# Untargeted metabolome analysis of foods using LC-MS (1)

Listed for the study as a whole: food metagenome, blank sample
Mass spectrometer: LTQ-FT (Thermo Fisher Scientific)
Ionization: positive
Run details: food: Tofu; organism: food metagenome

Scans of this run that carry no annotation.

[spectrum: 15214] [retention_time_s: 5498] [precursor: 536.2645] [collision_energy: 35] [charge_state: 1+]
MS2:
(385.061 90)
(399.109 55)
(505.211 999)
(517.894 47)

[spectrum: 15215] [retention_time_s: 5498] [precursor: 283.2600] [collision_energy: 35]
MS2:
(94.992 124)
(115.001 127)
(122.983 72)
(125.087 114)
(169.105 345)
(180.967 154)
(225.011 379)
(240.236 129)
(247.254 776)
(265.235 999)

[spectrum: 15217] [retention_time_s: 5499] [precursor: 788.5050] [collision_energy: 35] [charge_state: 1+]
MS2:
(373.142 89)
(397.303 104)
(603.275 163)
(630.444 253)
(646.260 128)
(652.420 133)
(654.501 89)
(752.397 839)
(770.199 999)
(771.281 169)

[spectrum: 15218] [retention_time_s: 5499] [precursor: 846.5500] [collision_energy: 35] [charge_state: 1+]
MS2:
(606.300 133)
(646.520 531)
(688.348 83)
(706.552 160)
(727.956 131)
(746.498 999)
(787.792 81)
(809.961 106)
(810.759 162)
(828.418 762)

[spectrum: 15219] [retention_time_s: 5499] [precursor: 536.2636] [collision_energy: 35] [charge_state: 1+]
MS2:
(265.297 91)
(310.860 207)
(369.261 263)
(390.878 270)
(444.478 558)
(478.484 230)
(501.026 100)
(505.056 999)
(519.826 398)

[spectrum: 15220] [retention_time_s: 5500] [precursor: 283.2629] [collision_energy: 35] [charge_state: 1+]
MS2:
(100.986 57)
(109.050 54)
(135.061 89)
(149.028 91)
(151.049 47)
(225.112 207)
(239.163 47)
(240.991 54)
(247.252 413)
(265.281 999)

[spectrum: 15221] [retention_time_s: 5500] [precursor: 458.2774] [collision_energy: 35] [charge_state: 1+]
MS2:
(373.415 105)
(391.336 154)
(411.656 221)
(422.390 149)
(427.445 135)
(428.049 91)
(439.271 286)
(440.072 999)
(441.229 432)
(444.465 154)

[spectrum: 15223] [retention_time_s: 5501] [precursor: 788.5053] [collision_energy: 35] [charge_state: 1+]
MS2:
(603.579 200)
(629.594 152)
(630.320 100)
(652.338 130)
(654.621 163)
(672.188 86)
(734.562 108)
(752.283 585)
(770.439 999)
(771.451 136)

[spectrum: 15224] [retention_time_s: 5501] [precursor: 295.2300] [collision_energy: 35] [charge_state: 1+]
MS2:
(277.245 999)

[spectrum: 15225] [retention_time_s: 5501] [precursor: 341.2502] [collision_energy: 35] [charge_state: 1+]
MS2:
(323.335 999)

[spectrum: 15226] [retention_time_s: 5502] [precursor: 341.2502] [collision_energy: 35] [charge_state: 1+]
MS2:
(249.186 50)
(301.286 108)
(325.167 999)

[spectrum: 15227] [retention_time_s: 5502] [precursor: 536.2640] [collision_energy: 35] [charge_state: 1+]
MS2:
(384.955 73)
(399.048 57)
(504.512 66)
(505.131 999)

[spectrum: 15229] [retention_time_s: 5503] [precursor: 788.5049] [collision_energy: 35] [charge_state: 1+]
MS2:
(603.571 120)
(611.583 147)
(628.959 194)
(629.777 243)
(647.403 211)
(654.394 401)
(672.290 160)
(752.397 673)
(769.700 271)
(770.407 999)

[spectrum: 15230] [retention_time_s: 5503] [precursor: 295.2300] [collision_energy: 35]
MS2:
(277.290 999)

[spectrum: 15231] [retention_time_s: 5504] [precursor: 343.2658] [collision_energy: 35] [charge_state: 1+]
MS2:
(109.082 43)
(193.164 47)
(301.301 41)
(307.204 44)
(325.294 999)

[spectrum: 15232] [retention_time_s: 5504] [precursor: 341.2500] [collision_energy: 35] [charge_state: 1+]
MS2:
(247.280 50)
(295.237 54)
(305.233 75)
(323.357 999)

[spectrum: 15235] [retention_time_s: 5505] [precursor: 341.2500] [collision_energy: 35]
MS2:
(169.090 41)
(172.915 59)
(323.305 999)

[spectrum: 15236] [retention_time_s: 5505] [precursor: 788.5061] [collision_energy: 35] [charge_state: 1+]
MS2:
(521.707 73)
(603.827 99)
(612.637 64)
(654.273 159)
(655.218 235)
(671.739 152)
(751.539 92)
(753.196 386)
(770.436 267)
(771.580 999)

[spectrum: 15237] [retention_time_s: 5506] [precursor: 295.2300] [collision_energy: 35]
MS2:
(277.237 999)

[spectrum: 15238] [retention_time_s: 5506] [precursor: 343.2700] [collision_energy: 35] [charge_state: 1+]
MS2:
(247.158 48)
(301.234 123)
(325.277 999)

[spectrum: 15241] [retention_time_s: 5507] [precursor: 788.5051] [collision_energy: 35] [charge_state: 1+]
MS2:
(565.657 79)
(604.724 68)
(612.545 60)
(613.748 65)
(655.375 131)
(672.222 63)
(673.371 79)
(743.265 99)
(753.212 307)
(771.283 999)

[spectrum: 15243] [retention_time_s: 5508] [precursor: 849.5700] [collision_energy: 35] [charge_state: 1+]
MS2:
(690.417 950)
(691.576 524)
(730.378 240)
(731.648 632)
(748.498 286)
(812.642 512)
(813.639 463)
(830.508 406)
(831.577 999)
(832.321 508)

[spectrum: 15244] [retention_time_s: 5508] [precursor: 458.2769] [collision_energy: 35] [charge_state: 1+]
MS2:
(133.141 97)
(183.155 99)
(281.273 115)
(330.229 126)
(409.334 318)
(414.811 175)
(422.359 212)
(424.175 99)
(427.108 313)
(440.427 999)

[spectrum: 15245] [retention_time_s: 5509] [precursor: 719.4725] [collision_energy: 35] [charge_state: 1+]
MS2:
(333.302 180)
(353.313 363)
(385.372 230)
(409.402 728)
(423.297 384)
(463.971 315)
(589.392 315)
(601.668 206)
(619.424 569)
(701.539 999)

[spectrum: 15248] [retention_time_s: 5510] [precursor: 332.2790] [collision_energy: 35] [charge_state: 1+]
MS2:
(238.112 166)
(256.203 140)
(261.217 188)
(269.304 195)
(279.271 236)
(296.203 434)
(297.211 270)
(301.049 158)
(314.147 999)
(315.071 490)

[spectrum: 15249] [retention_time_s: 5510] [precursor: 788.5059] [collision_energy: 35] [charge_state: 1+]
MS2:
(421.207 103)
(630.434 170)
(654.637 89)
(655.544 356)
(672.459 118)
(673.494 134)
(684.517 105)
(753.493 727)
(770.408 337)
(771.449 999)

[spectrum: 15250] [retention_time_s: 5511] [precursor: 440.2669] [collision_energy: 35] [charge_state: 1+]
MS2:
(163.032 213)
(263.019 209)
(295.369 160)
(300.131 163)
(304.992 301)
(386.816 347)
(403.215 151)
(404.918 212)
(421.746 999)
(422.494 855)

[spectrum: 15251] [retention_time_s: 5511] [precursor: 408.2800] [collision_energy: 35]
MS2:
(140.979 361)
(194.997 270)
(264.818 619)
(287.014 436)
(329.036 224)
(338.979 344)
(343.030 723)
(359.145 467)
(373.191 383)
(390.323 999)

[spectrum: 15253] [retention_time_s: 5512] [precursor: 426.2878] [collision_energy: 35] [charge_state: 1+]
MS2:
(207.043 89)
(300.190 78)
(336.312 169)
(339.692 155)
(365.276 104)
(390.335 183)
(391.184 86)
(396.429 88)
(408.189 999)
(409.374 357)

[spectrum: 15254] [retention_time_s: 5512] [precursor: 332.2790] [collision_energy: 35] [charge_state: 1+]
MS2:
(173.184 307)
(197.043 211)
(226.253 171)
(254.943 207)
(261.311 169)
(269.205 200)
(283.090 504)
(301.214 701)
(314.059 999)
(315.082 900)

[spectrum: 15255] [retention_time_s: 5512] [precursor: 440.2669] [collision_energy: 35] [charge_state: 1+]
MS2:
(211.158 143)
(231.072 166)
(277.163 198)
(321.971 122)
(353.256 203)
(366.153 125)
(394.268 188)
(409.229 233)
(422.191 999)
(423.240 135)

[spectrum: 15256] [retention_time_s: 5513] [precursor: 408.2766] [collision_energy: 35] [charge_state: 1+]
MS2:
(237.858 125)
(267.261 144)
(286.885 187)
(341.295 162)
(343.130 124)
(354.935 129)
(359.261 169)
(372.841 249)
(390.302 999)
(391.343 141)

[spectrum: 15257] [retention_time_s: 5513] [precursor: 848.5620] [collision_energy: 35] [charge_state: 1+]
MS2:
(552.290 199)
(690.570 367)
(691.483 250)
(725.715 167)
(730.115 224)
(812.712 173)
(813.564 768)
(830.648 330)
(831.557 999)
(832.360 340)

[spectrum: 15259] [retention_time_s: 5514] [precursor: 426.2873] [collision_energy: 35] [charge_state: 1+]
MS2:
(185.013 422)
(228.953 296)
(312.170 351)
(331.166 156)
(336.247 371)
(408.016 999)

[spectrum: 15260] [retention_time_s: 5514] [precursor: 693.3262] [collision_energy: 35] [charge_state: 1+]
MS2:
(271.299 999)
(369.286 78)
(600.929 136)

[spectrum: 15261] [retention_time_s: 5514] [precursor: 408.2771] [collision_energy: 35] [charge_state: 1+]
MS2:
(243.171 126)
(256.191 135)
(315.187 131)
(337.419 211)
(341.339 151)
(355.310 309)
(358.999 375)
(373.150 298)
(390.277 999)
(390.973 636)

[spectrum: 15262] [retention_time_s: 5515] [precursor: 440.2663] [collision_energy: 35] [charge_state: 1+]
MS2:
(353.419 180)
(356.162 164)
(357.053 165)
(383.701 183)
(391.259 246)
(396.360 128)
(421.410 556)
(422.200 999)
(423.305 468)
(430.996 166)

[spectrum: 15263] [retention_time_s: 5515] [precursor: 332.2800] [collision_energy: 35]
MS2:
(165.109 281)
(184.935 200)
(212.988 157)
(217.183 211)
(246.880 160)
(269.162 200)
(279.237 999)
(300.986 176)
(313.801 416)
(314.854 774)

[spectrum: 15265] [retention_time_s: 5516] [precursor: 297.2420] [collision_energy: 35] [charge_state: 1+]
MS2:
(197.132 54)
(221.162 48)
(237.295 55)
(239.145 59)
(261.221 51)
(279.171 999)

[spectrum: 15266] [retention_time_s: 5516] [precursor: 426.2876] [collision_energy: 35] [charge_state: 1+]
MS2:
(131.042 168)
(288.345 203)
(319.381 214)
(336.128 376)
(357.048 231)
(377.273 347)
(390.893 215)
(398.140 176)
(408.206 999)
(409.380 270)

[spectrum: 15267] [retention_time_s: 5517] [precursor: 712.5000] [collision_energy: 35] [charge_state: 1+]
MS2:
(429.255 458)
(467.692 399)
(517.282 590)
(559.653 448)
(616.175 414)
(627.382 564)
(641.268 829)
(653.417 530)
(658.670 546)
(659.603 999)

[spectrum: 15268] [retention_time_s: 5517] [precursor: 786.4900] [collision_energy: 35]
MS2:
(505.285 137)
(545.366 93)
(627.512 368)
(628.496 63)
(645.572 188)
(668.531 260)
(725.338 55)
(737.254 41)
(750.574 290)
(768.321 999)

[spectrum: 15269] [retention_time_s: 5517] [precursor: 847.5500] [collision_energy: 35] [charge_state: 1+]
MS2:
(567.363 297)
(646.081 238)
(688.553 386)
(706.759 219)
(728.687 593)
(746.645 885)
(747.520 260)
(811.540 558)
(828.650 999)
(829.650 439)

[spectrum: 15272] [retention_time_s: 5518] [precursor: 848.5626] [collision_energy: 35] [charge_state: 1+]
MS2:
(353.288 202)
(537.547 185)
(593.165 274)
(690.501 522)
(719.650 196)
(730.622 805)
(794.792 281)
(812.390 999)
(830.375 738)
(831.197 796)

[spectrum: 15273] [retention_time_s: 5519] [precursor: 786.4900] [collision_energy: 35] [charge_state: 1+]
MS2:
(545.488 155)
(609.708 197)
(627.361 392)
(628.161 107)
(645.432 345)
(668.507 708)
(707.324 90)
(725.632 174)
(750.502 272)
(768.394 999)

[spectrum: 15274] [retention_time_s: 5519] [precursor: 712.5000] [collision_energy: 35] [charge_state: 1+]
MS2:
(375.438 364)
(545.695 198)
(564.268 404)
(582.555 437)
(609.522 384)
(627.521 241)
(641.430 871)
(654.676 413)
(659.491 999)
(666.281 377)

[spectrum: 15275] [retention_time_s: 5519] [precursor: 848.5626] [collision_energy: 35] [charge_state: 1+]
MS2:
(690.478 190)
(691.710 175)
(713.068 160)
(731.864 249)
(749.344 237)
(812.597 237)
(813.451 440)
(830.612 589)
(831.571 999)
(832.376 394)

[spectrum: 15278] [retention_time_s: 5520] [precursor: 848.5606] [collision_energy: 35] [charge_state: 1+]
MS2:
(690.522 354)
(730.461 375)
(747.564 109)
(748.594 242)
(794.681 146)
(812.110 98)
(812.745 478)
(829.578 156)
(830.588 999)
(831.412 708)

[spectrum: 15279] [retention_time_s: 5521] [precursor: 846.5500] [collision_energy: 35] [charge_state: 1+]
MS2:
(566.557 140)
(577.814 120)
(646.500 278)
(706.435 225)
(710.251 136)
(714.444 185)
(746.397 331)
(768.372 111)
(810.376 451)
(828.403 999)

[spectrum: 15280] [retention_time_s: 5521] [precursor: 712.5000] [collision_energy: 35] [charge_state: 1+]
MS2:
(463.461 999)
(505.526 522)
(559.573 482)
(577.229 467)
(626.489 678)
(627.659 670)
(659.341 808)
(676.567 554)
(694.470 826)
(703.021 768)

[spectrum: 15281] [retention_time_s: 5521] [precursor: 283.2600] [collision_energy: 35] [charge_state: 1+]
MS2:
(94.942 49)
(100.933 95)
(134.984 97)
(149.130 65)
(163.123 55)
(169.078 57)
(225.060 212)
(239.058 72)
(247.246 316)
(265.250 999)

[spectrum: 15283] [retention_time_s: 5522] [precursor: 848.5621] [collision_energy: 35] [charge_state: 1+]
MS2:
(672.518 154)
(690.430 392)
(727.216 155)
(730.297 340)
(747.730 250)
(748.562 156)
(812.462 284)
(829.491 251)
(830.564 999)
(831.438 473)

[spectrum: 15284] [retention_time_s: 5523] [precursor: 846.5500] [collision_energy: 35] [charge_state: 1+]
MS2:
(646.467 420)
(688.563 70)
(706.591 179)
(728.538 202)
(746.580 641)
(792.491 138)
(809.771 109)
(810.618 413)
(827.694 177)
(828.456 999)

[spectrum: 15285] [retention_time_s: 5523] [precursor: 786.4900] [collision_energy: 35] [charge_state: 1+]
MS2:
(609.676 56)
(627.179 128)
(627.820 94)
(645.545 141)
(668.435 327)
(670.079 66)
(725.703 80)
(750.356 301)
(750.969 50)
(768.270 999)

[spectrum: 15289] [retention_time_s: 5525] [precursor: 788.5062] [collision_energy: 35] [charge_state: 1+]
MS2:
(611.461 195)
(629.534 91)
(632.427 121)
(647.545 99)
(654.353 227)
(669.502 110)
(672.293 183)
(734.629 102)
(752.437 570)
(770.310 999)

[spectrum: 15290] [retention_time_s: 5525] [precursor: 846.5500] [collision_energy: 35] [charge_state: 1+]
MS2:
(566.577 65)
(602.921 92)
(606.371 146)
(646.313 331)
(688.611 165)
(728.646 151)
(745.991 102)
(746.600 301)
(810.548 67)
(828.485 999)

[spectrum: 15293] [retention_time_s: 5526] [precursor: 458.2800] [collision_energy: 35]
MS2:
(289.071 251)
(335.375 134)
(391.457 230)
(410.281 213)
(413.315 287)
(421.445 96)
(427.214 156)
(429.221 96)
(440.134 999)
(441.068 337)

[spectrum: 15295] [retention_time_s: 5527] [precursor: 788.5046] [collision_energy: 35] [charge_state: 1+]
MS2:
(603.610 116)
(614.486 88)
(629.459 153)
(632.229 113)
(647.510 125)
(654.443 150)
(672.175 158)
(752.399 316)
(769.415 96)
(770.432 999)

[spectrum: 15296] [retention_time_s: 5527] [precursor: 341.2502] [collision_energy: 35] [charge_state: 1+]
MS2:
(159.010 44)
(305.171 41)
(323.292 999)

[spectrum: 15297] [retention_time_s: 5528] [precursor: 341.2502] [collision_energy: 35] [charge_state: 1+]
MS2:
(137.043 46)
(248.992 45)
(301.296 82)
(307.211 90)
(325.323 999)

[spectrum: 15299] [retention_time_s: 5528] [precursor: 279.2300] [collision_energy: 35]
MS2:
(135.156 71)
(149.060 96)
(155.026 53)
(163.057 121)
(165.164 187)
(166.987 54)
(203.090 54)
(221.263 406)
(233.268 128)
(261.191 999)

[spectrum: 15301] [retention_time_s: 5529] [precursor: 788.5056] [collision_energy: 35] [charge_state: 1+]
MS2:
(603.665 122)
(611.503 171)
(614.261 68)
(629.447 179)
(632.323 204)
(654.445 180)
(669.336 68)
(672.295 175)
(752.264 388)
(770.214 999)

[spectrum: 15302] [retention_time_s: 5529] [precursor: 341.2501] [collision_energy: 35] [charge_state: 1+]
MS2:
(295.064 46)
(305.275 72)
(323.316 999)

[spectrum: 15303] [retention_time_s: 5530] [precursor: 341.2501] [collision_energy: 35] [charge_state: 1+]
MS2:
(122.927 53)
(249.263 56)
(301.127 94)
(307.042 50)
(325.254 999)

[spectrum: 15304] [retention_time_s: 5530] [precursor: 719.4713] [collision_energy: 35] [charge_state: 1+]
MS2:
(333.319 272)
(351.340 281)
(353.357 602)
(389.400 635)
(407.390 210)
(409.361 420)
(605.463 419)
(619.538 728)
(691.512 278)
(701.560 999)

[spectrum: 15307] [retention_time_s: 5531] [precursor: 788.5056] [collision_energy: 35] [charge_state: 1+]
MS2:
(615.494 136)
(630.401 90)
(632.390 79)
(633.514 85)
(655.469 155)
(735.625 131)
(752.508 251)
(753.323 641)
(770.674 262)
(771.444 999)

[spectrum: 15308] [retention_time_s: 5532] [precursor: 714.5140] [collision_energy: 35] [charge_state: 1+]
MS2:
(249.156 271)
(413.322 279)
(526.639 999)
(561.721 860)
(575.505 330)
(615.718 330)
(621.459 519)
(656.780 664)
(668.132 342)
(696.886 346)

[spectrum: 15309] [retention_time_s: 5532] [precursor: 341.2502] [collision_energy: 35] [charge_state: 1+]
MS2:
(159.058 52)
(247.275 69)
(295.309 45)
(305.278 64)
(323.330 999)

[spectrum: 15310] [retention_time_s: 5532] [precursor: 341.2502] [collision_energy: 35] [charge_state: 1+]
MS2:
(175.126 60)
(249.243 56)
(301.244 59)
(325.230 999)

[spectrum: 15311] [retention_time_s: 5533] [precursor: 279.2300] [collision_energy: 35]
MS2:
(135.040 98)
(149.001 57)
(154.921 75)
(163.088 95)
(165.109 143)
(166.928 68)
(203.092 79)
(204.844 127)
(221.178 377)
(261.264 999)

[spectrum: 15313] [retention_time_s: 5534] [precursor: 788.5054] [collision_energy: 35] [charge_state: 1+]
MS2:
(491.581 120)
(612.461 107)
(615.513 121)
(648.412 157)
(653.666 183)
(655.524 193)
(718.114 227)
(752.912 197)
(753.611 307)
(771.378 999)

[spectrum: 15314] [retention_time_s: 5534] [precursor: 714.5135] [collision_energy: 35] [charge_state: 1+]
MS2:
(428.689 242)
(552.444 320)
(559.954 367)
(561.608 684)
(628.631 260)
(642.837 308)
(663.832 400)
(678.177 317)
(696.457 944)
(697.529 999)

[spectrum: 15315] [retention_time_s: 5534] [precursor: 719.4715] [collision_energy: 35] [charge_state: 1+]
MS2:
(349.200 569)
(409.232 313)
(409.933 406)
(424.104 291)
(577.566 365)
(605.658 565)
(619.569 505)
(682.556 561)
(691.659 395)
(701.594 999)

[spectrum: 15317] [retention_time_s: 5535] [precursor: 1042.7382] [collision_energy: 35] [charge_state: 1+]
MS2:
(614.301 417)
(642.286 615)
(758.383 336)
(919.672 916)
(921.503 320)
(929.771 629)
(942.638 999)
(943.319 653)
(956.619 661)
(1000.418 860)

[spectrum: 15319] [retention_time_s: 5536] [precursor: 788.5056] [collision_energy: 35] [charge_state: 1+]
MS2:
(612.085 231)
(615.529 250)
(630.569 309)
(632.161 184)
(648.447 163)
(672.568 192)
(735.769 169)
(753.448 999)
(770.801 242)
(771.407 814)

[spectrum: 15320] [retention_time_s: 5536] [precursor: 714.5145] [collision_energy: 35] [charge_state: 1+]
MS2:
(254.119 461)
(360.325 436)
(391.130 324)
(420.143 572)
(458.156 371)
(507.097 349)
(557.340 531)
(658.648 419)
(690.915 999)
(695.765 773)

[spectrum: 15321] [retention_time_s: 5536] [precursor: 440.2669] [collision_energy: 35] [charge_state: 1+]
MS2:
(173.127 115)
(277.328 101)
(301.190 123)
(339.385 102)
(357.206 107)
(405.028 105)
(409.263 110)
(421.270 154)
(422.148 999)
(431.278 144)

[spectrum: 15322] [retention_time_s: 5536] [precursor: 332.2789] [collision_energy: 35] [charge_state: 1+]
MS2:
(203.182 290)
(243.173 428)
(261.221 539)
(272.074 404)
(282.975 649)
(296.745 312)
(301.032 318)
(313.856 973)
(314.883 999)
(323.894 327)

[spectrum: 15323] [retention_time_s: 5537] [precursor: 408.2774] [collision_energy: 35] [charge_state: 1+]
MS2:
(199.191 162)
(331.007 132)
(341.063 388)
(343.132 302)
(359.097 446)
(367.306 171)
(372.683 224)
(377.428 225)
(390.185 999)
(391.268 471)

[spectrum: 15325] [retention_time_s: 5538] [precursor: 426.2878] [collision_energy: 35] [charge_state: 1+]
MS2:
(210.161 131)
(217.154 106)
(245.144 162)
(285.238 157)
(379.947 178)
(390.835 296)
(398.186 192)
(407.371 270)
(408.109 999)
(409.213 494)

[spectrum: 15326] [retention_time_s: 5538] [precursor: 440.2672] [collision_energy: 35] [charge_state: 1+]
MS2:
(224.059 87)
(228.098 115)
(276.992 84)
(285.255 73)
(295.108 85)
(385.474 84)
(386.983 195)
(412.441 142)
(422.270 999)
(423.058 191)

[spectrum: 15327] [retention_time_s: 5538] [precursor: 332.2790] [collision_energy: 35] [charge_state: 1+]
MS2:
(132.997 90)
(149.151 79)
(159.007 130)
(188.111 87)
(279.133 696)
(290.356 178)
(297.239 268)
(301.052 232)
(313.336 265)
(314.915 999)

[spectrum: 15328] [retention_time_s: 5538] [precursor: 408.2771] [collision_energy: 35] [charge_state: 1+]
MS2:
(159.016 134)
(287.024 360)
(301.129 185)
(323.343 146)
(359.057 711)
(372.830 231)
(373.447 177)
(381.157 113)
(390.175 999)
(391.183 864)

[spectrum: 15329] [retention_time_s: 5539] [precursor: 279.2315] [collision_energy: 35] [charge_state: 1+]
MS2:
(133.094 86)
(139.087 94)
(175.005 67)
(183.069 85)
(189.160 122)
(205.065 85)
(222.985 67)
(239.191 280)
(245.302 816)
(263.178 999)

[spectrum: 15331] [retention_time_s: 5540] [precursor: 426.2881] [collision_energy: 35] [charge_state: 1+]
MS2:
(161.142 95)
(211.119 98)
(281.305 192)
(355.744 107)
(357.278 95)
(365.355 162)
(390.757 394)
(397.951 95)
(408.034 999)
(409.301 137)

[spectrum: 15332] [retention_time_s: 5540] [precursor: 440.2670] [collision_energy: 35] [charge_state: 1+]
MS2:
(207.056 222)
(243.131 232)
(277.069 385)
(353.250 783)
(389.458 300)
(404.185 747)
(405.090 290)
(421.771 993)
(422.449 999)
(423.201 423)

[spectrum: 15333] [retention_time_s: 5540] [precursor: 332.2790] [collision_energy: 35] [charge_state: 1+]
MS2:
(141.102 279)
(154.823 306)
(169.106 203)
(221.049 232)
(226.032 221)
(279.265 500)
(283.272 251)
(297.198 908)
(314.288 729)
(315.040 999)

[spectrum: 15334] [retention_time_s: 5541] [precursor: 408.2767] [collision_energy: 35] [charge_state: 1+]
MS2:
(209.241 307)
(265.307 265)
(273.260 186)
(341.129 140)
(348.693 254)
(359.198 691)
(367.153 259)
(373.186 394)
(390.421 999)
(391.203 784)

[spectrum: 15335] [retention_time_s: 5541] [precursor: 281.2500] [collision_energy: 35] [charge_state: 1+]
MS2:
(121.035 56)
(135.026 46)
(139.090 56)
(168.992 70)
(183.080 118)
(205.183 143)
(234.898 47)
(239.138 271)
(245.259 873)
(263.230 999)

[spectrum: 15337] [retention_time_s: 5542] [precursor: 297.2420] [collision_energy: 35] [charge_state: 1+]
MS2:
(239.124 59)
(261.205 48)
(279.255 999)

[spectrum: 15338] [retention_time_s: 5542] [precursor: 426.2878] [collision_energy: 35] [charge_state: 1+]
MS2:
(281.230 325)
(304.036 126)
(330.056 104)
(339.347 263)
(352.321 136)
(377.410 106)
(385.234 113)
(389.968 250)
(390.685 169)
(408.246 999)

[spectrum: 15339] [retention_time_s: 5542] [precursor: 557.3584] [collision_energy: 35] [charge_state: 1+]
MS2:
(166.043 90)
(232.223 63)
(277.232 359)
(295.277 114)
(392.256 160)
(493.446 164)
(511.374 486)
(521.375 97)
(522.231 58)
(539.301 999)

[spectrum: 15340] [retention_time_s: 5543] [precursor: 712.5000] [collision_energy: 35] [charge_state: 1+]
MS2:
(329.348 273)
(499.683 352)
(535.190 389)
(559.564 999)
(609.670 385)
(631.948 347)
(641.727 318)
(659.499 321)
(694.815 384)
(695.836 310)

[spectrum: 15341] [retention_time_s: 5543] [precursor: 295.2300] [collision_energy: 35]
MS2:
(277.146 999)

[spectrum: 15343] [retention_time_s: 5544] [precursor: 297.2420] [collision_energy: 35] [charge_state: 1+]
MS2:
(239.198 79)
(279.237 999)

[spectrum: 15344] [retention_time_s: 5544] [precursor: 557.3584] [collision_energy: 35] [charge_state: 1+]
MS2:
(166.003 76)
(231.228 104)
(232.208 86)
(277.188 476)
(295.208 247)
(392.391 81)
(493.390 93)
(511.393 503)
(521.485 219)
(539.268 999)

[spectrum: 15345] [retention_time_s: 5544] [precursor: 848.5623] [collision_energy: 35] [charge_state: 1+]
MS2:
(462.959 210)
(632.637 186)
(690.621 143)
(730.521 467)
(765.952 305)
(794.740 215)
(812.494 437)
(829.805 482)
(830.579 999)
(831.364 626)

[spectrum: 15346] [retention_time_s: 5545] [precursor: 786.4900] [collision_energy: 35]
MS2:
(505.444 87)
(627.163 83)
(627.775 178)
(628.586 104)
(644.716 55)
(645.544 141)
(668.461 249)
(725.316 136)
(750.306 91)
(768.421 999)

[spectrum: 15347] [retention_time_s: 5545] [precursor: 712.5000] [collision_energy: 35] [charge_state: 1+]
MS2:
(416.456 505)
(461.169 535)
(463.652 522)
(487.698 592)
(516.960 588)
(519.087 999)
(524.442 494)
(559.542 880)
(677.455 773)
(694.763 682)

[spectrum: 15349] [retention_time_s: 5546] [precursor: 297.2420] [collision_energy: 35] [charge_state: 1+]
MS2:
(239.190 64)
(261.176 41)
(279.143 999)

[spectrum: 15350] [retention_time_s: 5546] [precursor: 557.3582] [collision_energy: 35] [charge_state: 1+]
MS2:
(165.940 96)
(231.065 49)
(232.098 124)
(277.120 531)
(295.166 131)
(392.307 167)
(511.326 557)
(521.162 154)
(539.215 999)

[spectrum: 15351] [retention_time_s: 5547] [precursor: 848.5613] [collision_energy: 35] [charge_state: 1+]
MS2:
(690.340 354)
(708.551 108)
(727.130 125)
(730.482 373)
(747.438 96)
(748.362 126)
(812.476 566)
(829.970 461)
(830.706 999)
(831.372 474)

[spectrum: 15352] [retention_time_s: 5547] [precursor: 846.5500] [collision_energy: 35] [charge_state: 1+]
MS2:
(463.682 134)
(516.968 116)
(566.480 59)
(705.473 125)
(706.679 318)
(746.362 411)
(761.361 103)
(774.265 148)
(810.560 132)
(828.560 999)

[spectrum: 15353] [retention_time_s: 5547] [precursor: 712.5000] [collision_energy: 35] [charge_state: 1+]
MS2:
(335.278 611)
(493.318 396)
(545.321 384)
(547.686 525)
(627.625 436)
(641.400 721)
(659.337 572)
(666.376 417)
(693.696 836)
(694.553 999)

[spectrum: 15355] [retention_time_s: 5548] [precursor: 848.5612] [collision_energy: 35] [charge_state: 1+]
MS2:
(373.201 71)
(495.910 80)
(550.467 73)
(593.048 69)
(690.522 132)
(730.589 352)
(812.531 390)
(829.754 234)
(830.683 999)
(831.485 331)

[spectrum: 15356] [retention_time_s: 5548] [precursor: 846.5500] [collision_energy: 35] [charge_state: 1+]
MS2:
(606.485 101)
(632.523 88)
(646.550 483)
(688.285 167)
(706.377 187)
(728.463 362)
(746.552 959)
(748.517 147)
(810.487 441)
(828.513 999)

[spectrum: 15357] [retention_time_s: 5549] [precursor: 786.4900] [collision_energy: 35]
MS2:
(505.467 72)
(609.595 82)
(627.458 166)
(628.440 92)
(645.609 117)
(668.431 260)
(670.501 80)
(725.427 106)
(750.438 185)
(768.325 999)

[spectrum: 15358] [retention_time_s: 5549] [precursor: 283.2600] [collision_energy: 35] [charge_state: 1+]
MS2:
(94.995 84)
(101.036 101)
(121.045 65)
(149.032 66)
(163.063 64)
(177.198 65)
(225.091 225)
(239.248 78)
(247.266 493)
(265.225 999)

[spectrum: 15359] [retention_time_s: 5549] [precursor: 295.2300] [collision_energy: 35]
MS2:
(179.142 41)
(259.206 46)
(277.212 999)

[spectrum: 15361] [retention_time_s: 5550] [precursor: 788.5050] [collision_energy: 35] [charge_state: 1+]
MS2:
(611.548 134)
(614.552 187)
(629.487 102)
(632.307 229)
(672.248 99)
(734.365 93)
(751.956 71)
(752.557 333)
(769.409 122)
(770.404 999)

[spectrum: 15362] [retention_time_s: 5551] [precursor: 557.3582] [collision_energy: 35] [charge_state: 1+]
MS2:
(231.172 145)
(277.211 815)
(278.178 188)
(295.170 216)
(392.169 248)
(511.329 632)
(512.447 485)
(521.179 200)
(539.236 999)
(540.256 558)

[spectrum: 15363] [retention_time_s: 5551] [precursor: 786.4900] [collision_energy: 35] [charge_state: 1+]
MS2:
(505.510 59)
(545.362 73)
(609.601 50)
(627.484 124)
(628.469 86)
(645.416 333)
(668.445 405)
(725.181 41)
(750.498 358)
(768.444 999)

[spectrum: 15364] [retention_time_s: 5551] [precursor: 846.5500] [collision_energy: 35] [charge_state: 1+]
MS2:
(519.360 160)
(534.228 107)
(550.689 90)
(688.370 220)
(706.555 131)
(728.436 357)
(746.538 570)
(797.924 134)
(810.513 160)
(828.512 999)

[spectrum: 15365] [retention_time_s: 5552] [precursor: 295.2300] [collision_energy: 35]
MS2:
(259.292 47)
(277.278 999)

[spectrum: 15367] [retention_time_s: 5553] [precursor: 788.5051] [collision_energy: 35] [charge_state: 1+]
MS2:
(614.610 124)
(629.532 215)
(632.297 370)
(647.229 72)
(654.580 252)
(672.279 103)
(734.470 123)
(752.348 754)
(769.588 183)
(770.352 999)

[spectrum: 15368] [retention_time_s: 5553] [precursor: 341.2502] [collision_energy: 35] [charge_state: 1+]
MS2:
(173.004 58)
(305.242 66)
(323.331 999)

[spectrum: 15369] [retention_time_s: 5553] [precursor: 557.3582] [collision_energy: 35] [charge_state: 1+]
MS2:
(186.100 102)
(277.116 475)
(278.201 147)
(295.188 161)
(392.259 121)
(511.338 686)
(512.424 201)
(521.332 278)
(539.211 999)
(540.305 505)

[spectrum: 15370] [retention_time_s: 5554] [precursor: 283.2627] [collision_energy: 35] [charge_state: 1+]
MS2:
(101.015 87)
(108.993 70)
(120.951 50)
(149.086 64)
(164.954 59)
(191.228 50)
(225.086 188)
(239.277 99)
(247.306 386)
(265.243 999)
